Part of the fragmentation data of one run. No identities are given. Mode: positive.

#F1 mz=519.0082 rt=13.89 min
#Peak m/z	rel_int
451.4957	100
507.5008	74
424.4876	71
442.9900	70
395.4841	65
480.4411	53
480.1445	53
442.4756	50
499.8577	49
420.3677	47
489.3548	46
475.8196	45
498.5006	45
456.8123	44
374.9608	43
434.8480	42
433.4809	41
336.1245	41
312.9566	39
480.8163	39
407.8378	39
334.8924	38
388.8961	38
404.8770	37
409.8135	37
452.5051	37
490.0002	37
519.0104	37
442.3766	37
507.5850	37
386.8694	35
441.4896	35
471.7909	35
471.8341	35
296.8851	35
397.8320	35

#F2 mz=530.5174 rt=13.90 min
#Peak m/z	rel_int
519.0036	100
507.5027	90
499.0020	80
519.5065	74
401.8394	63
510.0316	61
423.3722	60
443.5117	60
416.4922	59
426.8066	59
134.9940	54
462.5085	54
432.3379	53
424.4990	52
425.0897	52
463.5020	52
492.9980	52
498.5682	51
489.4869	50
318.9242	49
158.9718	48
419.0997	48
171.0127	47
455.1761	47
395.4857	45
425.2210	45
429.8339	44
445.8409	44
457.8167	44
511.5293	44
451.4896	44
465.4621	44
509.9907	44
507.0605	43
330.9163	42
498.5031	42

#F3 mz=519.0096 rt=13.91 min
#Peak m/z	rel_int
498.4974	100
451.4917	76
507.4989	70
442.4816	50
395.9934	42
480.4781	42
498.9865	39
507.9955	28
195.1407	25
445.3325	25
478.3452	25
388.8448	24
420.8983	23
332.3986	22
477.2011	22
387.8447	22
422.9250	21
457.9189	21
489.4781	21
508.5090	21
424.4655	21
335.1182	20
480.7683	20
517.2900	20
433.4845	20
315.0902	19
454.8166	19
490.7823	19
399.1430	19
472.8029	19
476.8273	19
300.9318	18
143.0250	18
395.4341	18
428.0327	18
453.9965	18

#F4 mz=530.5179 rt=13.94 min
#Peak m/z	rel_int
507.4960	100
442.4902	52
388.8162	50
489.4948	47
402.1985	45
384.8795	43
480.4891	41
481.0010	41
271.9173	40
429.4626	40
439.2344	40
469.5759	40
477.7925	40
518.9943	39
340.8882	38
368.9807	38
385.8327	38
395.4737	38
442.9879	38
449.8377	38
510.5216	38
434.3721	38
502.7719	37
419.8823	36
442.2971	36
374.3752	35
417.8701	35
446.8163	35
239.2365	34
511.0163	33
381.3503	33
424.9656	33
451.7814	33
498.9949	32
508.0020	32
456.8333	31

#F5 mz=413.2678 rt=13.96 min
#Peak m/z	rel_int
370.8833	100
368.8824	79
334.8665	66
350.8778	64
316.8527	54
260.9156	45
369.8835	42
337.3954	40
175.9670	37
269.9224	37
214.9407	36
187.0282	35
392.8669	35
398.8767	35
336.8717	34
352.8789	34
313.2136	33
302.8817	33
309.8660	32
314.3276	32
255.0977	31
300.0414	31
301.8228	31
301.8505	31
360.3463	31
407.1508	31
177.1623	30
272.9074	30
342.2381	30
296.8542	30
335.8655	30
286.8872	29
137.9910	29
274.8938	29
310.9249	29
292.9104	28

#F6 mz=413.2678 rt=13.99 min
#Peak m/z	rel_int
316.8534	100
310.9179	95
370.8786	81
332.8638	64
353.8739	56
292.9059	55
368.8863	54
334.8551	51
347.8572	51
341.8589	50
314.8587	47
341.3698	41
336.8831	39
347.3563	38
209.8996	37
335.0891	37
372.8953	37
205.0949	36
227.9495	36
292.3351	36
294.8992	36
297.3173	36
227.9946	35
318.8743	35
254.9070	34
256.8843	34
293.9127	34
361.4124	34
375.4234	34
344.1442	34
350.8672	34
390.8974	34
261.9131	33
313.2159	33
189.0176	32
295.1900	32

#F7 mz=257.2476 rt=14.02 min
#Peak m/z	rel_int
236.9481	100
218.9332	97
234.9364	97
216.9308	92
200.9280	81
158.9286	43
191.9443	40
198.9258	39
248.9401	37
176.9385	36
160.9249	35
169.9276	35
192.9063	35
208.9262	34
210.9285	33
231.9330	33
125.0226	32
234.9573	32
155.9220	31
165.8985	31
213.9295	31
249.9491	31
185.9248	30
183.9383	30
134.9454	29
237.1141	29
238.9134	29
252.9882	28
123.0058	27
140.9666	27
186.9275	27
240.9356	27
254.9539	26
198.0063	26
202.9277	26
116.9354	25

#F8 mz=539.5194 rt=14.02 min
#Peak m/z	rel_int
498.4983	100
480.4875	79
507.5037	68
442.4874	50
498.9998	33
508.0031	31
451.4969	30
489.4893	27
424.4818	27
442.9821	13
422.3081	13
441.5273	12
351.3625	12
513.4413	12
498.5682	12
445.5425	11
424.9838	11
479.9799	11
417.8417	11
425.5042	11
480.8251	11
493.6655	11
458.8563	11
463.0136	11
428.3374	10
504.8983	10
354.9004	10
433.4859	10
519.5047	10
456.8378	10
516.5090	10
422.0056	9
451.6503	9
451.9875	9
445.9291	9
480.9807	9

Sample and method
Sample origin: Homo sapiens
Instrument: maXis
Clinical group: cystic fibrosis
Extract: ethyl acetate then methanol
Material: sputum
Method: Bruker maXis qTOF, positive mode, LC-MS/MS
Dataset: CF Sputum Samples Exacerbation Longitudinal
